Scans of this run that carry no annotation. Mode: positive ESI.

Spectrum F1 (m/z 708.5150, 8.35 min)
ms2 = [(439.2007,11),(495.2620,74),(496.2651,20),(551.3260,93),(552.3310,34),(553.3334,5),(607.3896,100),(608.3956,48),(609.3976,9),(663.4566,78),(664.4581,31),(665.4629,9)]

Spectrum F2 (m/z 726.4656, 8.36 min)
ms2 = [(685.4374,100),(686.4412,49),(687.4439,11)]

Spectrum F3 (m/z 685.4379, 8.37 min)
ms2 = [(685.4379,100)]

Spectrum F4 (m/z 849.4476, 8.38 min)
ms2 = [(104.9471,5),(186.9649,4),(685.4377,100),(686.4402,45),(687.4429,11)]

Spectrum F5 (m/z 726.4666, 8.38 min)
ms2 = [(685.4382,100),(686.4415,48),(687.4441,11)]

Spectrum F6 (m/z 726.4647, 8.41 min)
ms2 = [(685.4376,100),(686.4412,48),(687.4438,11)]

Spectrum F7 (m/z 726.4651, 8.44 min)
ms2 = [(685.4368,100),(686.4405,47),(687.4435,11)]

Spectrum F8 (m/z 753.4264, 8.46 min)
ms2 = [(88.0627,8),(607.3929,4),(685.4341,100),(686.4387,34),(687.4391,12)]

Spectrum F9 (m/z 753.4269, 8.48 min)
ms2 = [(88.0614,4),(495.2602,4),(685.4387,100),(686.4398,40),(687.4466,11)]

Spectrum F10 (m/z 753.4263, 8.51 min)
ms2 = [(88.0633,14),(685.4369,100),(686.4395,42),(687.4427,10)]

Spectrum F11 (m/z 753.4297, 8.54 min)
ms2 = [(88.0625,15),(607.3917,6),(663.4557,5),(685.4390,100),(686.4429,46),(687.4446,5)]

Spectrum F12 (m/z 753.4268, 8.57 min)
ms2 = [(88.0639,14),(551.3339,5),(607.3886,6),(685.4376,100),(686.4410,63),(687.4432,15)]

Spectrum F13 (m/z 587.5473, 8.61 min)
ms2 = [(104.9476,3),(107.9228,3),(197.0492,4),(281.1054,2),(318.8978,2),(519.2579,5),(529.8807,2),(587.5470,100)]

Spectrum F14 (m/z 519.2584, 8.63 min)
ms2 = [(104.9466,1),(132.9460,2),(138.0258,2),(176.0319,1),(184.8575,2),(186.9642,2),(191.0003,1),(197.0545,1),(231.0792,1),(253.0827,2),(255.0954,2),(268.9747,1),(291.2171,1),(461.2350,1),(517.3669,4),(517.4504,1),(519.2598,100)]

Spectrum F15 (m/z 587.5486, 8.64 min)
ms2 = [(104.9471,3),(132.9488,5),(184.8585,2),(197.0521,2),(235.1050,2),(237.0912,2),(299.0919,2),(319.9034,2),(329.1432,2),(330.9022,2),(337.0844,2),(519.2587,6),(520.2592,3),(563.9178,2),(585.4121,4),(585.4559,4),(585.5353,7),(587.5488,100)]

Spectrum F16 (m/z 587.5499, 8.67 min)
ms2 = [(132.9465,2),(176.0353,3),(186.9627,2),(193.0547,3),(197.0540,3),(227.0596,2),(283.2651,2),(315.1786,2),(318.9033,5),(459.8488,2),(519.2636,3),(547.9005,2),(585.5333,8),(587.5505,100)]

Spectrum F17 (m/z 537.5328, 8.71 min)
ms2 = [(104.9472,8),(181.0501,5),(218.9975,4),(235.1065,5),(281.2789,15),(282.2604,100),(283.2631,23),(295.1302,8),(299.2855,17),(300.2956,5),(310.2966,5)]

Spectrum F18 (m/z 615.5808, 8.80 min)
ms2 = [(179.0385,2),(181.0499,3),(184.8647,2),(186.9684,2),(209.0586,2),(209.9250,2),(229.0663,3),(337.0887,2),(363.0906,2),(383.0992,2),(481.2277,2),(559.5215,2),(566.9116,2),(613.5436,3),(615.5814,100)]

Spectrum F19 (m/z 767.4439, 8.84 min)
ms2 = [(102.0828,11),(685.4371,100),(686.4424,46),(687.4448,11)]

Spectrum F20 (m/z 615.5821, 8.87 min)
ms2 = [(104.9467,2),(123.0003,2),(186.9658,3),(195.0681,2),(197.0502,2),(209.0515,2),(238.1260,2),(251.1008,3),(255.0949,2),(267.1023,1),(279.1060,2),(285.0964,1),(323.1247,2),(559.5127,2),(613.4496,2),(613.5122,3),(613.5570,3),(615.5787,100)]

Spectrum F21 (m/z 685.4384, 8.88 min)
ms2 = [(685.4388,100)]

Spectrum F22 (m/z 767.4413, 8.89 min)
ms2 = [(102.0826,10),(685.4384,100),(686.4426,42),(687.4432,10)]

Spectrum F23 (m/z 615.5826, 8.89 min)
ms2 = [(104.9471,3),(162.9648,1),(165.0205,1),(181.0585,1),(184.8590,2),(186.9668,2),(197.0499,2),(237.0883,2),(265.0845,1),(275.1059,1),(329.1393,2),(357.1523,1),(415.2290,1),(613.5610,3),(615.5805,100)]

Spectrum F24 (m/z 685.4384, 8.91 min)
ms2 = [(685.4388,100)]

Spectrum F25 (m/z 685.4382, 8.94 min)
ms2 = [(685.4380,100)]

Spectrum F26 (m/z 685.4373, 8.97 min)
ms2 = [(519.2554,1),(685.4370,100)]

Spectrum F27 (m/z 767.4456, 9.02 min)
ms2 = [(685.4378,100),(686.4414,42),(687.4429,12)]

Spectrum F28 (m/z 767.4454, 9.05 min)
ms2 = [(102.0828,5),(519.2551,5),(685.4386,100),(686.4426,47),(687.4422,11)]

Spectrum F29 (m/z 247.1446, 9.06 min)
ms2 = [(80.8946,5),(104.9479,12),(124.0459,100),(148.0500,15),(166.9751,16)]

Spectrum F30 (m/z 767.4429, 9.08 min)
ms2 = [(519.2550,7),(685.4381,100),(686.4391,46),(687.4427,14)]

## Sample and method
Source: Bacteroides vulgatus
MS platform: impact HD
Sample: time: 48 h; strain: ATCC 8482; setting: anaerobic; extract: 50% methanol-water; medium: diluted BHI; treatment: no supplement (control)
Data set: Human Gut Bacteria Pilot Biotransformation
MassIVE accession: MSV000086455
